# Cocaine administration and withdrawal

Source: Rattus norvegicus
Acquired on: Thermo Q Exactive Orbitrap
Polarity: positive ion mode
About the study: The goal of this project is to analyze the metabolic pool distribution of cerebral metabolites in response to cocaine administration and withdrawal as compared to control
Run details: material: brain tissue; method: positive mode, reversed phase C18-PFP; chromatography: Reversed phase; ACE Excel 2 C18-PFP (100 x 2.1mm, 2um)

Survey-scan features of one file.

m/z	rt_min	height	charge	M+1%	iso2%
301.3	4.64	3.2e4	-	-	-
683.1	4.64	9.2e4	-	-	-
546.8	4.64	7.4e4	1	33	-
542.2	4.64	6.5e4	-	-	-
674.7	4.64	5.0e4	-	-	-
552.1	4.64	4.7e4	-	-	-
678.7	4.64	3.9e4	1	63	-
539.6	4.64	3.5e4	-	-	-
672.8	4.64	3.5e4	-	-	-
536.6	4.64	3.2e4	-	-	-
555.5	4.65	6.3e4	1	53	-
173.0	4.66	1.3e5	-	-	-
560.1	4.66	9.5e4	-	-	-
694.0	4.66	7.3e4	1	62	-
545.4	4.66	6.0e4	-	-	-
565.3	4.66	5.0e4	-	-	-
548.9	4.66	5.0e4	-	-	-
685.2	4.66	3.8e4	1	52	-
568.6	4.66	1.2e5	-	-	-
705.1	4.66	9.0e4	1	38	-
561.1	4.66	6.8e4	-	-	-
573.0	4.66	5.5e4	-	-	-
716.1	4.66	5.5e4	-	-	-
557.5	4.66	4.5e4	-	-	-
577.6	4.67	1.4e5	1	44	-
566.4	4.67	6.2e4	-	-	-
948.9	4.67	4.7e4	-	-	-
570.6	4.67	4.3e4	-	-	-
712.1	4.67	4.3e4	-	-	-
718.7	4.67	4.1e4	-	-	-
322.1	4.67	4.1e4	-	-	-
707.7	4.67	3.9e4	-	-	-
582.0	4.68	1.2e5	1	40	-
571.7	4.68	9.4e4	-	-	-
727.2	4.68	9.0e4	1	49	-
575.4	4.68	5.5e4	-	-	-
562.7	4.68	5.0e4	-	-	-
573.9	4.68	4.8e4	-	-	-
435.3	4.68	3.9e4	-	-	-
590.8	4.68	7.9e4	1	51	-
580.5	4.68	7.6e4	-	-	-
584.2	4.68	4.2e4	-	-	-
574.8	4.68	3.3e4	-	-	-
307.2	4.68	3.2e4	-	-	-
596.3	4.69	1.3e5	1	19	-
589.4	4.69	8.0e4	-	-	-
738.2	4.69	6.8e4	-	-	-
498.2	4.69	6.5e4	-	-	-
505.5	4.69	6.4e4	-	-	-
593.0	4.69	6.1e4	-	-	-
744.9	4.69	4.7e4	-	-	-
496.0	4.69	4.1e4	-	-	-
502.7	4.69	3.9e4	-	-	-
608.4	4.70	1.2e5	-	-	-
599.6	4.70	1.1e5	-	-	-
604.8	4.70	8.8e4	-	-	-
601.5	4.70	8.7e4	-	-	-
749.2	4.70	6.6e4	1	28	-
270.3	4.70	6.4e4	-	-	-
506.3	4.70	4.5e4	-	-	-
605.5	4.70	4.4e4	-	-	-
614.3	4.70	4.0e4	-	-	-
520.2	4.70	1.1e5	-	-	-
760.2	4.70	9.8e4	-	-	-
613.8	4.70	9.0e4	1	38	-
598.1	4.70	8.5e4	-	-	-
316.2	4.70	5.8e4	-	-	-
261.2	4.70	5.6e4	-	-	-
270.9	4.70	5.5e4	-	-	-
771.3	4.70	5.4e4	1	71	-
510.3	4.70	5.1e4	1	53	-
761.5	4.70	5.0e4	1	55	-
607.4	4.70	4.2e4	-	-	-
507.2	4.70	3.5e4	-	-	-
298.0	4.70	3.4e4	-	-	-
521.2	4.71	1.4e5	1	34	29
617.2	4.71	9.3e4	-	-	-
408.3	4.71	8.5e4	-	-	-
606.7	4.71	7.4e4	-	-	-
188.1	4.71	7.1e4	-	-	-
626.4	4.71	7.1e4	-	-	-
610.0	4.71	6.9e4	-	-	-
782.3	4.71	5.5e4	-	-	-
95.4	4.71	5.0e4	-	-	-
517.3	4.71	4.7e4	-	-	-
508.6	4.71	3.9e4	-	-	-
524.5	4.71	3.8e4	-	-	-
242.3	4.72	1.2e5	-	-	-
527.6	4.72	1.1e5	-	-	-
626.0	4.72	9.4e4	1	50	-
528.6	4.72	9.3e4	-	-	-
529.3	4.72	7.2e4	-	-	-
619.1	4.72	7.0e4	-	-	-
260.1	4.72	6.1e4	-	-	-
243.3	4.72	5.0e4	-	-	-
525.0	4.72	4.8e4	-	-	-
638.3	4.72	1.5e5	-	-	-
647.2	4.72	1.4e5	1	22	-
535.0	4.72	1.4e5	-	-	-
639.3	4.72	1.2e5	-	-	-
